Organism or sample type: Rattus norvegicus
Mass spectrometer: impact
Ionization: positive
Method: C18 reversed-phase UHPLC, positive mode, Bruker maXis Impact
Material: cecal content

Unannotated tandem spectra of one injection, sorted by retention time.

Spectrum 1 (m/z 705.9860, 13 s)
705.9826	30
685.9760	5
645.0141	18
644.0096	100
602.0246	21

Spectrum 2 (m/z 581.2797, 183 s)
489.2169	16
259.0890	9
232.1365	11
231.1335	100
231.1014	5
213.1207	13
204.0878	9
195.1126	13
186.0731	11
183.0979	13
165.0910	9
152.0681	6
144.0652	8
141.0904	5
139.0766	9
126.0532	14
124.0400	4
121.0632	8

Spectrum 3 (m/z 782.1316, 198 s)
622.0299	17
162.1111	4
161.1074	26
145.0836	10
144.0804	100

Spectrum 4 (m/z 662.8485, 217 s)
662.8434	42
639.3146	7
552.2766	10
540.2729	8
453.2109	19
357.2088	9
339.1831	8
338.1799	23
330.1778	11
246.1832	7
226.1023	12
225.0979	100
223.1524	8
208.0698	14
197.1018	23
147.1135	8
129.1012	16
84.0806	6

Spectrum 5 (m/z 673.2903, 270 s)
673.2931	100
549.2111	13
548.2057	28
469.2593	29
387.0762	6
345.1742	28
344.1730	95
344.1347	14
343.1654	39
215.1361	11
201.1217	7
185.1660	8
180.1029	9
173.1298	7
166.0887	6
129.1030	10
120.0810	10
86.0958	11

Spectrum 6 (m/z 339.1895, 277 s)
239.1714	9
182.0790	22
165.0702	7
164.0708	100
145.0952	5
139.1225	5
136.0762	24
130.0653	8
126.0930	11

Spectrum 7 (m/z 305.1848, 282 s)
286.1268	5
285.1190	6
257.1253	11
245.1663	7
229.1307	9
215.0828	7
181.1036	7
180.1016	100
166.0821	9
138.0897	12
133.1034	6
125.0796	8
124.0756	18
121.0882	13
120.0810	8
119.0832	6
109.0627	6
108.0815	7

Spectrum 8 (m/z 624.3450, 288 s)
622.0292	100
540.0060	11

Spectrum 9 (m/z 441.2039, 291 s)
265.1552	6
178.0560	11
177.0542	100
149.0594	5
145.0272	33
117.0339	4

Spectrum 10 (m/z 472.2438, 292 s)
348.1635	4
347.1597	25
304.1769	5
303.1698	19
181.1033	13
180.1012	100
168.0645	9

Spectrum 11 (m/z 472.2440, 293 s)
348.1631	5
347.1619	20
345.1763	5
303.1679	13
181.1024	12
180.1012	100
168.0644	7
86.0952	5

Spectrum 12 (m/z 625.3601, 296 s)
623.0317	25
622.0291	100
593.3321	5
540.0058	11
477.9887	5
468.2484	7

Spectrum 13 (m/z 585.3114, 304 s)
528.2414	8
527.2391	26
509.2262	11
458.1627	7
457.1617	31
440.2428	6
440.1517	7
439.1494	29
414.1534	9
387.0830	9
369.0708	15
319.1162	14
249.0400	15
227.1389	18
203.0485	6
194.0442	10
158.0630	10
157.0605	100

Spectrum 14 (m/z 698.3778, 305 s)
528.2424	12
527.2390	46
510.2311	6
509.2288	25
458.1644	7
457.1610	33
440.1531	8
439.1502	35
414.1538	6
377.6909	9
377.1894	21
369.0714	10
342.1497	9
319.1172	7
227.1385	36
194.0445	9
158.0638	8
157.0602	100

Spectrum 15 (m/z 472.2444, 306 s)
472.2455	89
469.2916	9
454.2379	6
413.2276	12
412.2208	42
348.1642	24
347.1600	100
346.1498	19
345.1443	70
330.1363	23
329.1481	13
288.1418	14
287.1380	76
269.1280	16
249.0404	6
180.1014	17
157.0602	20
126.0898	9

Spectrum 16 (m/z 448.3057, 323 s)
448.3078	100
445.2575	11
411.2941	10
239.1825	7
227.1442	7
223.1494	7
215.1423	7
185.1306	11
175.1090	7
161.1306	17
159.1187	9
157.1013	7
149.1328	8
147.1179	11
133.0997	7
121.0996	7
119.0840	8
107.0858	8

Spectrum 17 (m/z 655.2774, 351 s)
655.2767	100
653.3836	2
652.3840	2
631.4120	3
463.2463	2
445.2260	2
412.1761	2
371.2554	2
355.2630	3
345.1413	3
238.1053	2
84.0802	2

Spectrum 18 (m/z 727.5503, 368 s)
358.2819	26
357.2777	83
339.2630	5
336.2615	27
335.2572	100
318.2488	5
317.2452	13
299.2357	14
281.2265	5
275.1985	5
247.1702	4
221.1536	8
175.1474	5
161.1320	9
149.1326	5
147.1142	4
135.1158	5

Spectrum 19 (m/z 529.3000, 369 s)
529.3043	11
527.3319	20
513.3603	8
511.3336	5
493.3376	5
447.2151	4
445.1992	6
429.2065	6
405.2231	40
404.2169	100
335.1429	7
334.1386	17
303.1714	7
181.1082	4
180.1006	21
140.0668	12
124.0737	5

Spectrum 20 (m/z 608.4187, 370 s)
467.2699	8
465.2490	7
450.2625	14
449.2576	54
448.2448	34
447.2412	100
431.2454	19
429.2314	17
413.2545	10
373.2709	15
359.2829	11
358.2830	23
357.2803	87
357.2282	8
355.2634	25
161.1366	12
135.1177	19
81.0724	7

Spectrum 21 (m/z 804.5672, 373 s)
449.2549	12
447.2421	6
431.2443	5
416.2851	23
415.2808	100
414.2692	11
413.2654	41
411.2486	5
358.2808	15
357.2787	54
161.1314	5

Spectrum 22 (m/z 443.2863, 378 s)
443.2879	100
441.3180	7
441.2618	9
441.2280	7
440.3130	12
427.3160	7
221.1523	7
189.1630	8
187.1474	7
175.1469	12
161.1338	14
159.1168	8
157.0992	8
147.1150	8
145.0999	13
123.1128	6
121.0993	10
109.1010	11

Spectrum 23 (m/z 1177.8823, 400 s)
786.5943	7
785.5908	13
376.2914	5
375.2879	18
358.2806	25
357.2773	100
339.2661	5

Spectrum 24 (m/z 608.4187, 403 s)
468.2728	7
467.2674	20
450.2597	11
449.2558	48
432.2446	6
431.2448	18
358.2792	29
357.2768	100
261.1843	5
195.1373	4

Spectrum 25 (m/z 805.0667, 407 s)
608.9200	4
608.4186	5
434.2929	4
433.2911	16
416.2836	22
415.2803	100
358.2826	5
357.2771	23

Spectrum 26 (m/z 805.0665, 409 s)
608.4194	5
434.2939	4
433.2907	16
416.2833	20
415.2802	100
413.2658	4
358.2797	5
357.2773	15

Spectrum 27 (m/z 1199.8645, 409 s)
808.5741	9
807.5729	19
434.2921	4
433.2896	16
417.2849	4
416.2828	26
415.2803	100

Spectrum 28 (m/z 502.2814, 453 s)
500.3600	6
499.3680	10
469.2805	6
455.2610	4
453.2770	9
452.2757	31
451.2711	100
435.2679	4
434.2628	17
433.2602	53
416.2540	6
415.2481	27
397.2374	6

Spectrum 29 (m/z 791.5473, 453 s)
791.5490	32
453.2678	4
452.2737	27
451.2699	100
435.2708	5
434.2592	10
433.2619	37
415.2508	6

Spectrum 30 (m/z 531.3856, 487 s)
531.3838	100
496.8274	5

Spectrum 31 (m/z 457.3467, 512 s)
457.3472	100
455.3475	12
165.0892	24

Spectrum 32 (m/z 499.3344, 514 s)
499.3359	100
497.3564	24
496.3449	7
479.3546	7
133.0855	5

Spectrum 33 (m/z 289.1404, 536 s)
259.1322	19
252.1239	30
243.1199	29
238.1251	11
235.1018	9
234.1094	12
233.1046	8
231.1160	13
229.1192	33
226.0977	12
223.1201	75
222.1122	100
221.1032	8
215.1016	23
214.0987	16
208.0989	9
207.0901	25
201.0889	9

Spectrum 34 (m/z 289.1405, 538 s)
259.1308	18
252.1214	39
243.1168	23
241.1217	13
234.1086	13
233.1039	9
229.1201	32
228.0931	9
226.0959	15
223.1196	62
222.1123	100
221.1047	13
219.0876	10
215.1039	27
214.0974	27
209.1048	7
208.0965	19
207.0876	20

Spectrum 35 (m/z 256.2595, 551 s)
256.2599	100
238.2509	25
97.0971	8
84.0804	11
83.0840	7
71.0864	6
70.0633	14

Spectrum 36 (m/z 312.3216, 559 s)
312.3216	100
88.0751	14

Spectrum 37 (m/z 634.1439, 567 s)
634.1398	100
373.0941	14
359.0596	16
358.0627	64
357.0641	50
356.0651	45
355.0645	24
301.0555	43
300.0581	34
299.0556	30
288.0032	14
287.0049	20
286.0042	16
227.0402	15
225.0582	22
225.0369	20
224.0609	27
223.0607	44

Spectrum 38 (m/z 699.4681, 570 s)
699.4681	41
679.4513	6
505.3242	6
447.2858	11
185.0721	5
184.0700	100
175.1296	6
133.0837	5
117.0890	11
87.0412	7

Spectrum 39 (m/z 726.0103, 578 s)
667.4771	27
666.4724	43
621.4126	49
563.3760	54
542.4816	100
538.5048	38
505.3309	56
411.2510	28
389.2424	37
313.1983	31
233.1683	37
186.1192	38
175.1301	32
117.0880	81
99.0773	29

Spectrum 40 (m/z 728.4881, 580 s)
728.4855	100
726.7885	6
725.5381	5
666.4833	5
621.4080	9
564.3618	4
563.3697	6
543.4796	5
542.4792	10
505.3259	13
447.2827	6
429.2737	5
389.2439	7
233.1731	7
186.1207	5
175.1303	11
157.1226	5
117.0870	8

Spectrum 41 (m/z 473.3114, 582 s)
471.3169	10
418.2526	12
417.2482	23
363.1688	4
362.1916	23
361.1861	100
306.1260	18
305.1236	47
249.0644	24

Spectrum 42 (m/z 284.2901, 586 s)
284.2912	100
266.2777	9
256.8897	5
251.9073	7
238.8722	8
233.8974	16
230.8902	6
230.8680	6
228.8891	11
210.8802	12
192.8678	10
133.9685	5
116.9701	8
115.9619	9
97.0993	6
84.0796	13
83.0838	8
70.0647	7

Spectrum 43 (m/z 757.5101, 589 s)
757.5104	100
737.4861	5
680.4590	3
622.4140	5
621.3991	3
563.3634	8
505.3266	10
475.2952	3
447.2813	10
390.2502	3
389.2452	5
371.2333	3
233.1719	5
177.1088	3
175.1296	5
157.1187	5
157.0995	3
117.0888	9

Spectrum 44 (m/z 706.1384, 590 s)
706.1420	21
703.5640	4
505.3293	6
496.3333	5
447.2829	5
409.2587	5
184.0699	100
117.0887	5

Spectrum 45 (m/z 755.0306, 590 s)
752.8235	21
751.8047	23
751.4855	20
738.4949	23
680.4475	22
621.4158	55
563.3696	39
505.3270	49
447.2854	60
389.2384	37
284.8100	19
244.1645	21
233.1711	43
186.1216	40
175.1292	100
157.1161	23
157.1002	22
117.0872	76

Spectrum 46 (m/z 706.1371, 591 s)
706.1444	22
679.4520	5
621.4130	4
563.3707	8
496.8257	4
447.2806	4
429.2781	4
389.2462	5
185.0729	7
184.0708	100
117.0893	7
99.0785	6

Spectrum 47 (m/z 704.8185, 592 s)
702.7714	7
702.4415	8
702.0977	4
621.4083	5
505.3192	4
355.0628	5
185.0718	7
184.0700	100
175.1278	4
117.0892	7

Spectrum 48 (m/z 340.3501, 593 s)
340.3514	100
88.0746	15

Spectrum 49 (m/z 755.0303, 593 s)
752.1495	28
732.1390	37
680.4496	29
679.4504	33
621.4070	36
563.3766	60
505.3269	34
447.2859	100
389.2450	66
371.2368	27
313.1934	51
302.2032	28
233.1699	68
175.1278	80
157.1168	38
157.0996	38
117.0882	73
99.0792	31

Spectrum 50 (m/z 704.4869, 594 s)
702.1025	12
430.0864	16
429.0828	22
371.0970	25
361.0226	11
360.0234	14
359.0238	37
357.0614	19
356.0621	33
355.0635	100
299.0564	45
285.0036	18
281.0452	12
225.0390	13
223.0580	47
184.0697	86
167.0531	13
117.0875	11

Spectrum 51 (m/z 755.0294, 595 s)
703.1234	40
621.4039	71
563.3666	95
506.3277	52
505.3267	91
448.2805	47
447.2854	82
445.2679	41
389.2484	67
313.1988	42
233.1671	84
175.1325	100
157.1212	40
133.0828	38
117.0870	89
108.0840	64

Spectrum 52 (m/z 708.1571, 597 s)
708.1581	64
706.4723	100
706.1402	79
432.0819	12
362.0242	13
361.0135	11
358.0667	13
357.0646	22
356.0705	12
355.0649	12
301.0559	19
299.0586	16
225.0435	14
224.0619	13
223.0587	17
184.0692	30
175.1255	9
117.0887	11

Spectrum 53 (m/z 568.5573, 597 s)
568.5593	6
552.5490	7
551.5521	35
550.5474	91
533.5428	5
532.5368	8
310.3050	7
302.3003	13
285.2934	23
284.2895	100
282.2747	5
267.2829	7
266.2787	28
97.1009	4
95.0840	6

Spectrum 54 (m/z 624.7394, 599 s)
623.0209	16
622.0183	100
539.9951	10

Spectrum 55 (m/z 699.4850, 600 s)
697.7750	21
447.2862	12
429.0800	18
371.0978	19
359.0222	47
356.0646	22
355.0624	100
341.0132	12
300.0569	13
299.0551	52
297.0775	12
285.0038	23
225.0378	12
223.0566	41
184.0695	44
175.1296	16
117.0889	12
99.0781	13

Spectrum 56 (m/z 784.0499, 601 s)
782.1688	22
781.8475	32
781.5037	59
781.1682	100
780.8334	83
780.4886	17
737.4881	35
679.4500	19
621.4050	23
563.3650	37
505.3262	33
447.2832	44
389.2430	40
233.1700	25
175.1297	59
157.1031	24
117.0876	48
115.0714	19

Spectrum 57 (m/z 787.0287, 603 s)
787.0292	100
785.5254	7
737.4927	5
679.4468	6
621.4081	8
564.3810	4
563.3687	8
506.3329	5
505.3256	11
448.2902	5
447.2847	7
389.2436	10
331.2026	6
233.1687	5
186.1192	4
175.1300	9
157.1184	4
117.0885	10

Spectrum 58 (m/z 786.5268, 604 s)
786.5283	100
738.4908	4
737.4946	4
680.4539	4
679.4462	5
621.4114	7
563.3652	9
506.3237	4
505.3270	10
447.2865	9
389.2426	8
313.1922	5
284.8103	4
233.1698	4
175.1295	5
157.0995	4
117.0888	10
115.0731	3

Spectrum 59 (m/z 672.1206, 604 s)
669.4281	65
669.0948	69
668.7614	56
621.4147	36
581.3383	36
549.3532	59
541.3365	36
463.2779	40
447.2810	48
389.2458	50
388.2346	43
233.1719	74
175.1291	49
157.1179	43
151.0791	37
117.0870	100
115.0746	69
99.0795	61

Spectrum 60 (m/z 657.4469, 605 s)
654.4140	72
651.4158	69
637.3970	52
579.3618	55
565.3538	51
563.3666	54
463.2890	66
447.2700	77
420.2610	44
405.2417	46
375.2296	57
366.2161	50
157.1185	66
133.0860	43
117.0887	100
115.0714	69
89.0581	71
87.0443	58
